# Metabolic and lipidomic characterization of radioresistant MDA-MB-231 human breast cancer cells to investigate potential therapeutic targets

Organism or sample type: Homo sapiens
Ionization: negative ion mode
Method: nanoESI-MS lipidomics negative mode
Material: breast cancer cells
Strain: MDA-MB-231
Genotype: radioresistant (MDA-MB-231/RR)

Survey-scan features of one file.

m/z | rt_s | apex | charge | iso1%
535.9 | 34 | 6.4e3 | - | -
612.2 | 34 | 6.1e3 | - | -
578.3 | 34 | 5.7e3 | - | -
758.3 | 34 | 4.9e3 | - | -
550.0 | 34 | 4.2e3 | - | -
759.8 | 34 | 8.2e3 | - | -
616.3 | 34 | 5.0e3 | - | -
580.2 | 34 | 4.9e3 | - | -
607.0 | 34 | 4.8e3 | - | -
568.4 | 34 | 4.7e3 | - | -
594.3 | 34 | 1.2e4 | - | -
786.8 | 34 | 8.6e3 | - | -
565.8 | 34 | 7.3e3 | - | -
600.1 | 34 | 5.2e3 | - | -
766.6 | 34 | 4.1e3 | - | -
584.8 | 34 | 1.4e4 | - | -
785.3 | 34 | 6.9e3 | - | -
747.6 | 34 | 7.5e3 | - | -
596.3 | 34 | 6.4e3 | - | -
613.9 | 34 | 4.5e3 | - | -
608.5 | 34 | 7.0e3 | - | -
789.3 | 34 | 6.9e3 | 1 | 78
556.9 | 34 | 4.4e3 | - | -
787.6 | 35 | 7.6e3 | - | -
761.3 | 35 | 6.4e3 | - | -
590.1 | 35 | 4.6e3 | - | -
784.4 | 35 | 4.1e3 | - | -
585.2 | 35 | 1.2e4 | - | -
564.0 | 35 | 1.1e4 | - | -
534.9 | 35 | 8.5e3 | - | -
606.8 | 35 | 4.9e3 | - | -
784.0 | 35 | 4.1e3 | - | -
583.8 | 35 | 7.2e3 | - | -
583.1 | 35 | 6.1e3 | - | -
718.6 | 35 | 5.9e3 | 1 | 67
577.8 | 35 | 5.9e3 | 1 | 59
748.6 | 35 | 5.0e3 | 1 | 70
784.2 | 35 | 4.0e3 | - | -
566.2 | 35 | 7.8e3 | - | -
509.1 | 35 | 4.9e3 | - | -
556.6 | 35 | 4.2e3 | - | -
718.4 | 35 | 4.2e3 | - | -
565.5 | 35 | 7.8e3 | - | -
786.7 | 35 | 1.1e4 | - | -
586.5 | 35 | 7.2e3 | - | -
536.1 | 35 | 6.6e3 | - | -
539.1 | 35 | 6.0e3 | - | -
563.2 | 35 | 1.5e4 | - | -
585.6 | 35 | 8.2e3 | - | -
609.9 | 35 | 7.1e3 | - | -
592.3 | 35 | 5.2e3 | - | -
806.9 | 35 | 4.5e3 | - | -
598.1 | 35 | 4.3e3 | - | -
617.2 | 35 | 4.0e3 | 1 | 62
787.7 | 35 | 9.6e3 | - | -
511.1 | 35 | 4.7e3 | - | -
562.5 | 36 | 7.9e3 | - | -
509.1 | 36 | 4.3e3 | - | -
613.9 | 36 | 4.2e3 | - | -
582.2 | 36 | 5.7e3 | - | -
594.3 | 36 | 1.1e4 | 1 | 51
537.0 | 36 | 1.1e4 | - | -
583.0 | 36 | 6.7e3 | - | -
584.6 | 36 | 1.3e4 | - | -
786.1 | 36 | 1.2e4 | - | -
564.9 | 36 | 1.1e4 | - | -
616.0 | 36 | 7.4e3 | - | -
807.2 | 36 | 6.0e3 | - | -
611.4 | 36 | 5.7e3 | - | -
576.0 | 36 | 4.6e3 | - | -
835.4 | 36 | 4.5e3 | - | -
863.6 | 36 | 4.4e3 | - | -
886.6 | 36 | 6.7e3 | 1 | 67
818.4 | 36 | 6.5e3 | - | -
718.5 | 36 | 4.9e3 | - | -
595.4 | 36 | 4.6e3 | - | -
567.0 | 36 | 4.6e3 | - | -
762.4 | 36 | 4.4e3 | - | -
537.0 | 36 | 1.2e4 | - | -
559.0 | 36 | 6.5e3 | - | -
789.6 | 36 | 6.2e3 | - | -
583.3 | 36 | 4.8e3 | - | -
562.5 | 37 | 1.1e4 | - | -
611.1 | 37 | 6.3e3 | - | -
609.3 | 37 | 5.4e3 | - | -
591.8 | 37 | 5.0e3 | - | -
568.2 | 37 | 7.0e3 | - | -
539.4 | 37 | 4.2e3 | - | -
564.7 | 37 | 9.0e3 | - | -
611.8 | 37 | 4.4e3 | - | -
747.6 | 37 | 7.1e3 | 1 | 74
775.5 | 37 | 4.0e3 | - | -
774.5 | 37 | 4.0e3 | - | -
615.2 | 37 | 4.2e3 | - | -
567.3 | 37 | 4.7e3 | - | -
614.3 | 37 | 4.4e3 | - | -
535.0 | 37 | 8.1e3 | - | -
807.7 | 37 | 7.3e3 | - | -
808.2 | 37 | 7.1e3 | - | -
536.5 | 37 | 6.6e3 | - | -
